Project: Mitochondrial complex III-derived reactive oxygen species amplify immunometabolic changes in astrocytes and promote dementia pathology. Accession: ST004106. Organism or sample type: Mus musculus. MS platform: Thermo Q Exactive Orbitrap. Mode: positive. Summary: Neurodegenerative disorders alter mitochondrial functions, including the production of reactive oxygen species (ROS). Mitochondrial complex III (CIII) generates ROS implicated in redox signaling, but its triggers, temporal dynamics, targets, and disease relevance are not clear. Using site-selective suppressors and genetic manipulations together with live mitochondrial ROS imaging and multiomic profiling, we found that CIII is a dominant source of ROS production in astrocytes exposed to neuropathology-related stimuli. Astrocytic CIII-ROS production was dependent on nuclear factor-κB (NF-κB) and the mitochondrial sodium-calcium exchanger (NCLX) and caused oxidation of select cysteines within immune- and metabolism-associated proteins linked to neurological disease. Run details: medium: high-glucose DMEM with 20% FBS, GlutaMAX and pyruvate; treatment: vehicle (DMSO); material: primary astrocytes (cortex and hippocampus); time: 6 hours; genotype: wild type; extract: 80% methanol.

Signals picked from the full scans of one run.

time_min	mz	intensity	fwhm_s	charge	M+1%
12.25	190.097	3.9e4	9	-	-
12.27	630.070	4.7e5	9	1	20
12.27	405.009	2.9e5	13	-	-
12.27	381.149	1.3e5	9	-	-
12.27	637.136	7.0e4	7	-	-
12.27	385.127	5.5e4	12	-	-
12.27	787.602	4.9e4	18	-	-
12.27	122.071	4.0e4	6	-	-
12.27	251.069	4.0e4	11	-	-
12.29	749.107	1.1e5	10	-	-
12.29	652.052	5.4e4	6	-	-
12.29	296.097	4.2e4	10	-	-
12.29	172.169	4.0e4	202	-	-
12.31	293.097	4.2e5	6	-	-
12.31	338.076	3.4e5	11	1	12
12.31	203.048	2.5e5	8	-	-
12.31	411.160	1.4e5	16	-	-
12.31	204.075	1.2e5	8	-	-
12.31	429.965	1.1e5	5	-	-
12.31	204.072	7.6e4	7	-	-
12.31	241.048	6.2e4	10	-	-
12.31	241.154	5.9e4	40	-	-
12.31	160.060	4.8e4	33	-	-
12.33	499.115	4.5e5	13	1	20
12.33	706.064	4.1e5	8	1	18
12.33	221.076	2.4e5	11	-	-
12.33	349.054	1.5e5	13	-	-
12.33	164.008	1.4e5	6	-	-
12.33	389.131	1.2e5	8	-	-
12.33	248.087	1.1e5	7	-	-
12.33	188.032	8.9e4	5	-	-
12.33	450.018	8.7e4	18	-	-
12.33	457.925	8.4e4	6	-	-
12.33	253.008	8.0e4	7	-	-
12.33	184.048	8.0e4	7	-	-
12.33	150.079	7.9e4	14	-	-
12.33	205.004	7.0e4	33	-	-
12.33	304.079	6.1e4	11	-	-
12.33	205.035	5.6e4	7	-	-
12.33	215.157	4.6e4	257	-	-
12.33	156.065	4.6e4	18	-	-
12.33	176.092	4.3e4	136	-	-
12.33	207.124	3.9e4	122	-	-
12.35	335.073	4.4e5	10	1	13
12.35	274.091	3.9e5	8	1	11
12.35	292.102	3.6e5	8	-	-
12.35	231.026	3.2e5	13	-	-
12.35	171.005	2.6e5	7	-	-
12.35	194.032	2.5e5	6	-	-
12.35	459.902	2.5e5	7	-	-
12.35	244.033	2.3e5	34	-	-
12.35	127.039	1.9e5	11	-	-
12.35	645.958	1.1e5	7	-	-
12.35	182.081	1.1e5	66	-	-
12.35	248.052	9.7e4	19	-	-
12.35	221.017	8.6e4	38	-	-
12.35	425.043	8.4e4	5	-	-
12.35	140.070	8.1e4	17	-	-
12.35	448.070	5.8e4	14	-	-
12.35	469.105	5.6e4	14	-	-
12.35	730.009	5.3e4	6	-	-
12.35	379.935	4.9e4	7	-	-
12.35	172.097	4.5e4	349	-	-
12.37	348.070	2.7e5	8	-	-
12.37	222.001	2.0e5	35	-	-
12.37	613.158	1.7e5	7	-	-
12.37	259.956	1.1e5	24	-	-
12.37	247.047	9.6e4	41	-	-
12.37	250.047	7.9e4	11	-	-
12.37	202.071	6.0e4	28	-	-
12.37	271.105	5.8e4	11	-	-
12.37	100.039	5.6e4	60	-	-
12.37	364.065	5.4e4	8	-	-
12.37	150.055	4.8e4	20	-	-
12.37	122.060	4.5e4	352	-	-
12.39	418.864	1.0e5	19	-	-
12.39	512.860	9.4e4	27	-	-
12.39	213.142	6.0e4	356	-	-
12.39	187.000	6.0e4	10	-	-
12.39	172.152	5.1e4	247	-	-
12.41	447.067	3.9e5	16	-	-
12.41	294.937	2.6e5	14	-	-
12.41	392.914	2.3e5	14	-	-
12.41	311.964	2.3e5	13	-	-
12.41	409.941	2.0e5	16	-	-
12.41	213.987	1.9e5	14	-	-
12.41	507.917	1.8e5	14	-	-
12.41	341.003	1.2e5	13	-	-
12.41	588.868	9.5e4	12	-	-
12.41	605.894	9.0e4	17	-	-
12.41	801.848	7.4e4	16	-	-
12.41	266.966	6.0e4	13	-	-
12.41	508.002	6.0e4	11	-	-
12.41	218.929	5.7e4	20	-	-
12.41	686.845	4.1e4	7	-	-
12.41	152.056	3.9e4	11	-	-
12.43	399.904	2.5e5	23	-	-
12.43	316.906	1.9e5	25	1	23
12.43	322.992	1.4e5	12	-	-
12.43	490.891	1.1e5	14	-	-
12.43	636.758	1.0e5	20	-	-
12.43	264.028	1.0e5	44	-	-
12.43	396.860	8.6e4	27	-	-
12.43	703.871	7.9e4	14	-	-
12.43	337.893	7.6e4	24	-	-
12.43	181.037	6.9e4	12	-	-
12.43	899.823	5.6e4	14	-	-
12.43	284.079	5.6e4	42	-	-
12.43	202.107	5.5e4	115	-	-
12.43	319.978	5.2e4	16	-	-
12.43	192.069	4.5e4	14	-	-
12.43	192.017	3.9e4	6	-	-
12.45	353.920	3.7e5	30	-	-
12.45	192.039	1.7e5	16	-	-
12.45	536.806	8.8e4	24	-	-
12.45	277.967	5.6e4	24	-	-
12.45	616.759	3.9e4	22	-	-
12.47	203.006	4.2e5	40	-	-
12.47	155.010	2.4e5	27	-	-
12.47	476.826	1.7e5	27	-	-
12.47	620.799	1.6e5	27	-	-
12.47	514.837	1.2e5	33	-	-
12.47	417.926	7.6e4	24	-	-
12.47	334.917	5.7e4	16	-	-
12.47	102.037	5.6e4	12	-	-
12.47	172.037	5.4e4	24	-	-
12.47	246.030	4.4e4	13	-	-
12.47	774.715	4.4e4	25	-	-
12.47	619.803	4.3e4	23	-	-
12.49	191.066	4.7e5	18	-	-
12.49	653.785	2.6e5	22	-	-
12.49	233.059	2.3e5	16	-	-
12.49	634.782	2.0e5	34	1	23
12.49	100.021	2.0e5	16	-	-
12.49	193.032	1.8e5	14	-	-
12.49	395.876	1.3e5	22	-	-
12.49	213.015	1.1e5	19	-	-
12.49	97.028	8.5e4	22	-	-
12.49	475.842	6.0e4	18	-	-
12.49	315.049	5.1e4	16	-	-
12.49	811.729	4.7e4	30	-	-
12.49	338.890	4.7e4	24	-	-
12.49	854.681	4.5e4	22	-	-
12.49	558.787	4.1e4	32	-	-
12.49	497.866	3.9e4	44	-	-
12.51	556.793	1.9e5	25	-	-
12.51	265.025	9.7e4	39	-	-
12.51	637.826	8.6e4	27	-	-
12.51	181.014	7.4e4	48	-	-
12.51	493.853	6.5e4	33	-	-
12.51	409.955	5.8e4	10	-	-
12.51	320.934	5.3e4	23	-	-
12.51	230.042	5.1e4	16	-	-
12.51	135.055	4.4e4	320	-	-
12.51	147.026	4.4e4	14	-	-
12.51	222.957	4.0e4	17	-	-
12.51	353.004	3.9e4	12	-	-
12.53	192.023	2.4e5	16	-	-
12.53	150.039	1.2e5	19	-	-
12.53	88.039	1.2e5	22	-	-
12.53	192.044	9.5e4	16	-	-
12.53	252.053	7.0e4	22	-	-
12.53	205.118	5.1e4	11	-	-
12.53	153.066	5.0e4	386	-	-
12.53	629.840	4.7e4	32	-	-
12.53	175.006	4.4e4	11	-	-
12.55	531.863	1.1e5	34	-	-
12.55	195.031	8.7e4	16	-	-
12.55	520.846	6.6e4	40	-	-
12.55	194.048	4.0e4	19	-	-
12.57	110.060	1.5e5	55	-	-
12.57	256.927	8.8e4	23	-	-
12.57	210.133	5.7e4	62	-	-
12.57	196.036	5.6e4	27	-	-
12.57	127.050	4.5e4	235	-	-
12.57	205.154	4.3e4	17	-	-
12.59	573.819	2.5e5	25	-	-
12.59	658.740	1.4e5	29	-	-
12.59	200.031	8.3e4	11	-	-
12.59	794.702	3.9e4	14	-	-
12.59	102.066	3.9e4	170	-	-
12.61	106.050	4.7e5	86	-	-
12.61	145.049	1.9e5	15	-	-
12.61	242.642	1.7e5	18	2	32
12.61	114.055	9.1e4	358	-	-
12.61	220.081	8.7e4	29	-	-
12.61	439.841	6.0e4	38	-	-
12.61	318.883	5.2e4	25	-	-
12.61	284.052	4.6e4	18	-	-
12.61	422.882	4.5e4	35	-	-
12.61	140.034	4.2e4	83	-	-
12.61	382.959	4.2e4	15	-	-
12.63	153.050	6.1e4	383	-	-
12.63	204.123	5.0e4	44	-	-
12.65	260.052	2.8e5	13	-	-
12.65	139.988	6.7e4	45	-	-
12.65	180.086	5.8e4	37	-	-
12.65	263.052	4.8e4	12	-	-
12.65	154.049	4.4e4	38	-	-
12.65	224.031	4.1e4	11	-	-
12.67	278.063	1.5e5	18	-	-
12.67	207.005	7.1e4	15	-	-
12.67	109.028	6.5e4	15	-	-
12.67	225.016	4.4e4	17	-	-
12.67	480.936	4.0e4	18	-	-
12.69	206.066	3.9e4	20	-	-
12.71	283.018	2.4e5	21	-	-
12.71	993.305	1.0e5	37	-	-
12.71	120.966	5.5e4	40	-	-
12.71	642.781	4.9e4	35	-	-
12.73	175.144	3.7e5	21	1	10
12.73	540.833	1.3e5	44	-	-
12.73	993.706	1.2e5	36	-	-
12.75	993.505	1.3e5	37	-	-
12.75	306.118	1.2e5	12	-	-
12.75	454.815	7.4e4	40	-	-
12.75	218.943	6.7e4	39	-	-
12.75	323.078	6.1e4	33	-	-
12.75	478.959	4.8e4	22	-	-
12.75	710.077	3.9e4	17	-	-
12.77	562.154	1.5e5	16	-	-
12.77	994.107	5.7e4	27	-	-
12.77	138.066	3.9e4	123	-	-
12.79	313.111	1.0e5	11	-	-
12.79	578.774	9.4e4	41	-	-
12.79	654.767	8.8e4	39	-	-
12.81	243.074	5.3e5	21	1	6
12.81	261.037	3.6e5	20	-	-
12.81	367.134	1.1e5	17	-	-
12.81	166.107	6.4e4	358	-	-
12.81	145.097	6.1e4	42	-	-
12.81	262.139	5.8e4	16	-	-
12.81	289.114	4.0e4	14	-	-
12.83	656.765	1.1e5	32	-	-
12.83	290.145	7.0e4	12	-	-
12.83	498.808	4.9e4	36	-	-
12.85	993.906	9.4e4	39	-	-
12.85	237.015	6.0e4	15	-	-
12.85	437.133	5.1e4	14	-	-
12.87	265.056	6.2e4	21	-	-
12.89	358.875	2.1e5	28	-	-
12.89	460.823	2.0e5	27	-	-
12.89	330.072	7.8e4	24	-	-
12.89	290.063	4.2e4	14	-	-
12.91	436.865	4.5e5	28	-	-
12.91	273.036	3.2e5	17	1	10
12.91	379.915	1.7e5	28	-	-
12.91	313.029	1.3e5	15	-	-
12.91	416.871	8.5e4	25	-	-
12.91	338.901	7.2e4	24	-	-
12.91	219.005	7.1e4	12	-	-
12.91	534.827	6.8e4	26	-	-
12.91	250.037	5.9e4	28	-	-
12.91	562.816	4.7e4	22	-	-
12.91	557.860	4.4e4	27	-	-
12.93	456.840	1.2e5	46	-	-
12.93	380.111	7.0e4	16	-	-
12.93	158.922	5.9e4	25	-	-
12.93	303.047	5.8e4	30	-	-
12.93	994.308	4.0e4	27	-	-
12.95	142.948	3.4e5	26	-	-
12.95	183.974	1.1e5	26	-	-
12.95	291.047	1.1e5	14	-	-
12.95	207.081	6.6e4	20	-	-
12.95	993.104	5.0e4	37	-	-
12.95	394.091	4.6e4	12	-	-
12.95	234.077	4.3e4	28	-	-
12.95	438.865	4.0e4	28	-	-
12.98	240.924	1.6e5	24	-	-
12.98	554.816	9.3e4	48	-	-
12.98	458.848	7.6e4	20	-	-
12.98	437.866	6.8e4	26	-	-
13.00	427.094	1.7e5	15	-	-
13.00	262.906	8.2e4	19	-	-
13.00	332.095	4.0e4	9	-	-
13.02	207.998	2.1e5	11	-	-
13.02	292.102	2.0e5	15	1	13
13.02	477.879	6.2e4	25	-	-
13.02	503.891	5.3e4	10	-	-
13.02	403.939	4.5e4	10	-	-
13.04	380.857	5.7e4	17	-	-
13.04	118.090	5.6e4	50	-	-
13.06	419.176	9.8e4	16	-	-
13.08	198.027	3.2e5	12	-	-
13.08	118.082	6.3e4	41	-	-
13.08	255.097	5.0e4	82	-	-
13.08	220.009	4.2e4	7	-	-
13.10	296.097	2.1e5	16	-	-
13.10	943.859	5.0e4	11	-	-
13.12	408.106	7.1e4	12	-	-
13.12	239.051	6.7e4	13	-	-
13.12	272.052	6.4e4	18	-	-
13.12	921.878	5.8e4	20	-	-
13.14	747.907	2.4e5	30	1	29
13.14	823.901	1.9e5	23	1	28
13.14	353.118	1.7e5	13	-	-
13.14	845.870	1.2e5	31	1	47
13.14	296.001	1.0e5	12	-	-
13.14	258.045	6.2e4	15	-	-
13.16	703.573	6.7e4	28	1	52
13.16	195.122	5.5e4	285	-	-
13.16	120.090	4.5e4	96	-	-
13.18	605.979	8.2e4	20	-	-
13.18	351.068	7.0e4	21	-	-
13.18	663.993	6.7e4	10	-	-
13.18	709.790	5.0e4	16	-	-
13.18	80.657	4.3e4	21	-	-
13.20	629.947	3.3e5	18	-	-
13.20	813.682	1.0e5	20	1	38
13.20	788.615	9.6e4	26	1	47
13.20	731.604	7.9e4	26	1	49
13.20	709.934	6.0e4	45	-	-
13.20	732.553	5.7e4	28	-	-
13.20	786.599	5.6e4	28	1	58
13.20	710.076	5.4e4	12	-	-
13.20	644.975	4.9e4	17	-	-
13.20	749.907	4.4e4	28	-	-
13.20	511.010	4.3e4	16	-	-
13.22	760.583	3.8e5	30	1	45
13.22	525.029	3.3e5	16	1	11
13.22	326.107	1.9e5	13	-	-
13.22	301.152	1.8e5	15	-	-
13.22	810.599	9.7e4	27	-	-
13.22	507.963	6.5e4	17	-	-
13.22	318.129	6.0e4	25	-	-
13.22	529.930	4.8e4	15	-	-
13.22	375.223	4.5e4	13	-	-
13.22	645.958	3.9e4	15	-	-
13.24	194.084	4.1e5	50	1	15
13.24	214.090	2.3e5	26	-	-
13.24	589.009	2.1e5	15	-	-
13.24	649.930	1.2e5	28	1	35
13.24	262.050	8.3e4	17	-	-
13.24	668.974	7.9e4	17	1	44
13.24	164.067	7.8e4	26	-	-
13.24	199.180	6.2e4	114	-	-
13.24	710.220	6.1e4	20	-	-
13.24	333.086	5.3e4	95	-	-
13.26	183.061	5.0e5	269	1	12
13.26	589.991	3.1e5	16	1	29
13.26	631.019	2.5e5	15	1	30
13.26	207.078	2.5e5	170	1	13
13.26	734.568	1.6e5	28	1	49
13.26	366.096	1.0e5	13	-	-
13.26	333.057	9.2e4	22	-	-
13.26	224.088	9.0e4	268	-	-
13.26	630.950	5.5e4	17	-	-
13.26	690.944	5.0e4	20	-	-
13.26	97.028	4.6e4	12	-	-
13.28	551.953	1.7e5	21	1	29
13.28	348.070	1.1e5	17	-	-
13.28	608.003	1.1e5	12	1	33
13.28	291.118	5.7e4	13	-	-
13.28	398.068	5.7e4	12	-	-
13.28	710.363	4.6e4	7	-	-
13.30	213.098	3.4e5	26	1	14
13.30	567.061	2.4e5	16	1	18
13.32	243.026	2.2e5	15	-	-
13.32	225.015	1.9e5	15	-	-
13.32	127.039	1.7e5	16	-	-
13.32	210.100	9.7e4	53	-	-
13.32	665.038	8.8e4	17	-	-
13.32	270.148	6.3e4	20	-	-
13.32	97.028	5.5e4	7	-	-
13.32	284.052	4.6e4	11	-	-
13.32	811.603	4.6e4	31	-	-
13.34	278.063	3.2e5	14	-	-
13.34	334.124	5.6e4	14	-	-
13.34	207.005	5.4e4	13	-	-
13.34	912.003	4.9e4	16	-	-
13.34	790.001	4.2e4	11	-	-
13.34	248.169	4.0e4	206	-	-
13.34	202.071	3.9e4	26	-	-
13.34	169.097	3.9e4	59	-	-
13.36	261.036	3.6e5	16	1	7
13.38	205.154	3.3e5	21	1	10
13.38	589.044	2.5e5	21	1	15
13.38	309.165	1.0e5	20	-	-
13.38	283.018	1.0e5	21	-	-
13.38	847.868	4.9e4	32	-	-
13.38	784.983	4.1e4	23	-	-
13.40	687.006	4.9e4	18	-	-
13.43	176.139	8.3e4	42	-	-
13.47	744.081	2.8e5	15	1	30
13.47	468.005	4.2e4	19	-	-
13.49	426.991	8.0e4	15	-	-
13.49	415.884	6.5e4	21	-	-
13.49	118.082	5.8e4	52	-	-
13.51	645.130	6.2e4	16	-	-
13.53	357.933	4.2e5	57	-	-
13.53	359.930	6.3e4	25	-	-
13.53	416.872	5.9e4	28	-	-
13.55	414.883	4.7e5	24	-	-
13.55	456.840	6.9e4	18	-	-
13.55	438.841	5.1e4	16	-	-
13.57	336.893	7.1e4	18	-	-
13.57	358.875	7.0e4	19	-	-
13.59	103.086	3.4e5	298	-	-
13.59	436.865	2.3e5	21	1	17
13.59	134.045	1.8e5	14	-	-
